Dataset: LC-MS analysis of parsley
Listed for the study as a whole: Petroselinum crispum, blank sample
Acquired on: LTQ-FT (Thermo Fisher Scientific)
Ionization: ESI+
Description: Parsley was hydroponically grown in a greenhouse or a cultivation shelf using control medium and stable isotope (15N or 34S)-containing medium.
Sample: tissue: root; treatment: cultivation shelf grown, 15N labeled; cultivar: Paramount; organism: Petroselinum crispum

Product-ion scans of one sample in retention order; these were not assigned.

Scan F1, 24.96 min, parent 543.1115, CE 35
above 50% of base peak: [337.093 413.149]
5-20%: [233.073 309.172 319.143 336.230 412.302 525.244]
below 5%: [395.132 524.311]

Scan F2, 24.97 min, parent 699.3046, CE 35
above 50% of base peak: [567.326 687.277]
20-50%: [451.320 537.143]
5-20%: [303.265 481.436 519.390 629.986 639.282 680.941]

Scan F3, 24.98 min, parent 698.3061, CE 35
above 50% of base peak: [661.242 662.548]
20-50%: [233.393]
5-20%: [434.369]

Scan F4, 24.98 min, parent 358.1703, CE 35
above 50% of base peak: [294.890]
20-50%: [258.841 340.797]
5-20%: [114.995 208.832 339.944]
below 5%: [150.047 178.874 226.083 240.992]

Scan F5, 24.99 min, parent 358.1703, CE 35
above 50% of base peak: [294.842]
20-50%: [258.814 340.813]
5-20%: [114.997 208.879 296.059 340.167]
below 5%: [240.987 258.119 341.903]

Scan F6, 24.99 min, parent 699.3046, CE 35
above 50% of base peak: [530.249]
20-50%: [360.272]
below 5%: [567.466]

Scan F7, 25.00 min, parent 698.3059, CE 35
above 50% of base peak: [435.095]
20-50%: [345.252 567.403 609.066 680.882]
5-20%: [363.366 477.363 531.136 551.454 645.436]

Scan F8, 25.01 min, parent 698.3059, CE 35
above 50% of base peak: [495.443]
20-50%: [349.130 636.083]

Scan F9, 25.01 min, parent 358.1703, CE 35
above 50% of base peak: [294.971]
20-50%: [258.884 294.312 340.681]
5-20%: [115.033 208.785 258.093]
below 5%: [150.002 178.882 226.104]

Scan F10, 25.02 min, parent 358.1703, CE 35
above 50% of base peak: [294.961 340.746]
20-50%: [258.835]
5-20%: [114.995 208.785 258.098 294.214 295.971 339.662 341.827]

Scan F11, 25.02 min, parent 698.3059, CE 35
above 50% of base peak: [530.161]
20-50%: [360.200]
below 5%: [609.380]

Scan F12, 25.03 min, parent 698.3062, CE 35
above 50% of base peak: [435.428 450.150 462.521 477.387 609.618]
20-50%: [267.001 345.239 358.727 533.291 681.497]

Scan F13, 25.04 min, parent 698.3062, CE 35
above 50% of base peak: [247.090 378.970]
20-50%: [297.376 563.786]

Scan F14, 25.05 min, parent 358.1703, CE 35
above 50% of base peak: [294.980 340.689]
20-50%: [258.875]
5-20%: [114.990 208.933 257.904 294.320]
below 5%: [178.809 226.028 241.005]

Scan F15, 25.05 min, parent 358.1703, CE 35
above 50% of base peak: [295.026 340.742]
20-50%: [258.811]
5-20%: [114.991 208.817 258.051 295.955 341.749]
below 5%: [178.905 259.731]

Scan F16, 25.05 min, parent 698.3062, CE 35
above 50% of base peak: [530.125]
20-50%: [360.220]

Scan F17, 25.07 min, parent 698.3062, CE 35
above 50% of base peak: [461.452 561.585 564.976]
20-50%: [365.213 535.536]

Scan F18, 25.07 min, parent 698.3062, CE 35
above 50% of base peak: [435.360 476.737 567.416]
20-50%: [431.053 451.318 539.129 591.594 609.435 619.222 655.189]

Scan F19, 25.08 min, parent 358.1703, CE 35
above 50% of base peak: [295.069]
20-50%: [258.792 340.834]
5-20%: [114.967 209.018 339.989]
below 5%: [133.035 150.014 179.061 241.021]

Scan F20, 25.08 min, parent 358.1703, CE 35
above 50% of base peak: [295.027 340.822]
20-50%: [258.859]
5-20%: [114.942 208.891 258.189 294.302 296.030 339.819]
below 5%: [259.990]

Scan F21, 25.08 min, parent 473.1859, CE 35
above 50% of base peak: [265.080]
20-50%: [295.089 368.230 369.063]
5-20%: [133.010 175.178 228.968 258.938 340.853 455.092]

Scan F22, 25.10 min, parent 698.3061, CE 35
above 50% of base peak: [535.083 679.797]
20-50%: [434.445 566.421]

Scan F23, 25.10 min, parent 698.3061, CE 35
above 50% of base peak: [477.304 609.473 681.415]
20-50%: [303.302 434.130 435.313 511.547 567.492 569.184 615.543]

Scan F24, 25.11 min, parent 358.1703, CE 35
above 50% of base peak: [295.040 340.784]
20-50%: [258.864]
5-20%: [115.016 208.878 257.882 339.753]
below 5%: [178.827 226.000 240.920]

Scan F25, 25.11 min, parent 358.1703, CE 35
above 50% of base peak: [294.930 340.792]
20-50%: [258.820]
5-20%: [114.906 208.825 258.070 296.048 339.941 341.904]
below 5%: [259.899]

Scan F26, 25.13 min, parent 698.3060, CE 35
above 50% of base peak: [389.191 448.091 479.140 680.008]
20-50%: [313.960 439.311 482.358]

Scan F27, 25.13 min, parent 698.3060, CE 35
above 50% of base peak: [435.414 567.434 609.310]
20-50%: [477.422 493.283 529.497 569.111 611.458 645.569]
5-20%: [318.988]

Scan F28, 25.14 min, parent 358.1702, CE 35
above 50% of base peak: [294.989 340.822]
20-50%: [258.948]
5-20%: [115.003 209.026 258.305 294.172 339.901]
below 5%: [178.872 226.032]

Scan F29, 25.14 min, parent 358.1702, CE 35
above 50% of base peak: [295.012 340.749]
20-50%: [258.878]
5-20%: [115.036 208.852 258.064 294.334 295.967 339.905 341.937]

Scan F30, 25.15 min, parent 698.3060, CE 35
above 50% of base peak: [530.221]
20-50%: [360.315]
below 5%: [271.258 445.396 565.366 567.268]
